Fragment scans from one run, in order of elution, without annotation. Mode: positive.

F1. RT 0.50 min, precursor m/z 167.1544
84.9603:100 102.9706:25 120.9811:15 125.0711:3 125.9862:3 143.9967:6 167.1543:68

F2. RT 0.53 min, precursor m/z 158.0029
78.9976:20 97.0080:59 106.9922:88 125.0026:100

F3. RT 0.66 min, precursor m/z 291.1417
80.9484:24 82.9454:2 126.8956:1 128.0195:3 164.9205:12 222.8793:2 222.9406:9 244.8736:2 259.1151:19 262.8837:1 267.8884:2 273.1239:3 273.1616:1 291.1410:100

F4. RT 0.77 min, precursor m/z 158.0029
78.9977:20 84.9603:17 97.0081:58 98.0605:4 102.9707:5 106.9923:90 125.0028:100 158.0029:3

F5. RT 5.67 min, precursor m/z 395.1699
107.0859:29 109.0650:27 123.0809:24 171.1163:25 265.0817:46 271.1331:29 285.1488:34 313.1432:42 331.1539:51 359.1483:49 360.1493:30 377.1578:57 378.1578:34 395.1654:100

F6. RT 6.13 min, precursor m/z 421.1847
95.0498:13 107.0858:14 109.0653:13 121.1015:12 123.0807:14 173.0967:12 201.0910:23 219.1019:15 269.1539:11 339.1600:12 357.1707:15 385.1641:17 403.1729:20 421.1849:100

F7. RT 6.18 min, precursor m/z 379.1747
109.0651:16 119.0858:16 145.1010:16 157.1011:18 159.1167:19 171.1163:16 255.1378:24 269.1539:18 297.1482:26 315.1590:34 333.1695:17 343.1541:25 361.1646:47 379.1730:100

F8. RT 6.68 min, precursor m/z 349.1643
105.0703:19 107.0858:17 133.1013:16 157.1014:16 159.1167:17 257.1536:20 285.1487:24 285.1848:16 303.1591:27 313.1431:18 313.1801:24 331.1535:32 331.1899:26 349.1623:100

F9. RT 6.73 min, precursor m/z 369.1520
93.0704:12 95.0859:14 97.0651:12 107.0860:15 109.0652:11 119.0856:13 133.1015:12 145.1013:11 159.1171:13 316.1619:13 334.1726:20 351.1800:15 352.1835:14 369.1551:100

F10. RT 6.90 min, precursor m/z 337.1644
87.0447:34 95.0861:32 107.0859:32 109.0651:33 109.1019:29 159.1171:34 231.1379:35 245.1540:30 259.1329:32 273.1490:50 291.1583:36 301.1437:33 319.1542:58 337.1623:100

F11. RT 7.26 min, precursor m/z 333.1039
81.0704:16 93.0703:13 95.0861:16 107.0860:15 119.0856:13 121.1014:14 133.1016:16 145.1014:13 230.0458:15 269.1530:16 287.1635:20 315.1580:23 315.1948:20 333.1025:100

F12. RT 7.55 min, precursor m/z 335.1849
81.0705:22 95.0860:21 107.0860:28 119.0858:25 121.1014:24 133.1016:22 135.1167:24 229.1409:29 271.1692:24 299.1637:20 299.2007:22 317.1743:42 317.2116:22 335.1836:100

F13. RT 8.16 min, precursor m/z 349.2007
105.0703:19 119.0858:14 123.0807:16 151.0754:58 179.0705:14 197.1325:16 239.1796:14 241.1956:17 243.1748:17 285.1846:44 303.1955:14 313.1794:17 331.1900:31 349.1992:100

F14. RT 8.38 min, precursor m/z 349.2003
93.0704:18 95.0859:16 107.0860:20 109.1015:16 119.0860:14 123.0805:15 133.1013:18 135.0807:15 145.1011:15 153.0907:16 285.1848:21 313.1796:25 331.1903:40 349.1990:100

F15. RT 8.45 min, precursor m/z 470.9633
87.0446:46 88.0480:9 98.9846:14 107.0862:3 123.0207:91 149.0362:20 160.9764:9 185.0129:73 187.0096:22 222.9691:9 224.9666:8 247.0052:98 249.0022:100

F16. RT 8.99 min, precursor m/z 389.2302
81.0705:6 95.0495:6 95.0860:7 107.0858:5 109.1014:5 119.0857:7 121.1013:5 133.1011:5 135.0805:5 147.1173:5 157.1014:5 371.1827:5 371.2222:5 389.2302:100

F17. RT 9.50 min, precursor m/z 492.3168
79.0552:53 81.0706:77 93.0706:87 95.0499:51 95.0863:78 100.1128:87 101.0601:52 105.0705:47 107.0860:57 129.0550:51 133.1020:58 184.0734:100 236.1510:68 456.1174:76

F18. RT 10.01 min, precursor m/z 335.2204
81.0705:11 93.0703:9 95.0860:14 105.0701:7 107.0858:8 109.1015:13 119.0858:10 121.1013:10 123.0809:15 133.1012:10 182.9443:9 203.1067:9 317.2094:12 335.2183:100

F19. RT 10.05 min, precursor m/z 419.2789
81.0705:10 93.0705:11 95.0861:8 107.0860:12 109.1017:11 119.0858:10 121.1015:10 123.0808:12 157.1012:7 159.1174:8 181.1229:9 209.1178:11 383.2195:8 419.2832:100

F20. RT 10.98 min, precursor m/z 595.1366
91.0579:12 223.0637:14 225.0430:16 227.0221:4 233.1545:3 268.9793:4 281.0508:13 283.0302:8 285.0097:12 297.0831:6 299.0617:100 303.0206:3 355.0700:33 373.0805:4

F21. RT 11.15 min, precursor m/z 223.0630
91.0578:5 147.1004:4 149.0230:6 163.1119:12 167.0704:6 209.0119:4 223.0639:100

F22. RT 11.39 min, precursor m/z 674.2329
91.0579:21 149.0448:16 167.0554:28 225.0427:10 227.0553:8 239.0948:7 245.0658:33 269.1021:16 281.0506:12 299.0617:100 344.9761:17 355.0696:6 359.0276:16 415.0366:10

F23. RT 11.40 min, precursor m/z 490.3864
194.1156:4 458.2939:2 458.3606:67 490.3867:100

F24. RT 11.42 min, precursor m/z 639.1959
91.0579:14 149.0449:17 167.0555:24 221.0844:3 225.0432:4 239.0950:7 281.0508:14 283.0303:8 299.0618:100 344.9764:21 359.0268:9 415.0368:14 429.3172:4

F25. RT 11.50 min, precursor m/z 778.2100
91.0579:41 167.0553:12 223.0637:62 225.0429:38 227.0222:9 268.9783:9 281.0518:13 285.0096:40 299.0617:78 355.0700:100 359.0285:42 371.1015:21 373.0813:12 429.0886:34

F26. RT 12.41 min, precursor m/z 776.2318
91.0579:52 149.0448:16 167.0554:22 223.0636:30 225.0429:24 268.9783:14 281.0509:13 285.0096:56 299.0616:85 355.0699:100 359.0283:57 371.1011:27 373.0803:9 429.0887:24

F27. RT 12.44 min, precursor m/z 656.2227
91.0578:13 149.0448:17 167.0555:20 221.0840:3 225.0428:3 239.0951:7 281.0507:12 283.0293:6 299.0617:100 344.9760:19 359.0268:11 415.0365:13 503.1077:7

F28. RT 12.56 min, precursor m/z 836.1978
91.0579:100 149.0446:36 167.0554:53 223.0635:31 225.0440:26 239.0949:20 285.0101:48 299.0616:69 344.9752:17 355.0700:80 359.0273:30 418.9952:82 475.0034:17 489.0563:14

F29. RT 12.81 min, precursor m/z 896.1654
91.0579:25 149.0455:16 167.0556:26 225.0431:8 239.0940:10 281.0519:13 283.0314:6 285.0110:7 299.0619:100 344.9787:13 355.0700:8 359.0290:8 415.0366:8 418.9951:24

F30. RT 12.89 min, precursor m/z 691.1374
91.0578:18 210.1861:9 219.1745:8 224.0647:8 227.0403:9 288.0073:9 301.0591:16 302.0601:11 356.0721:11 357.0688:17 358.0681:22 359.0665:15 360.0668:9 691.1373:100

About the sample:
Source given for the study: environmental samples
Mass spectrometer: Q Exactive
Sample: setting: nearshore; depth (m): 11; extract: solid phase extraction (PPL), methanol elution; material: seawater dissolved organic matter; method: C18 reverse phase, Q Exactive
Project: DOM samples from Aruba 2019
MassIVE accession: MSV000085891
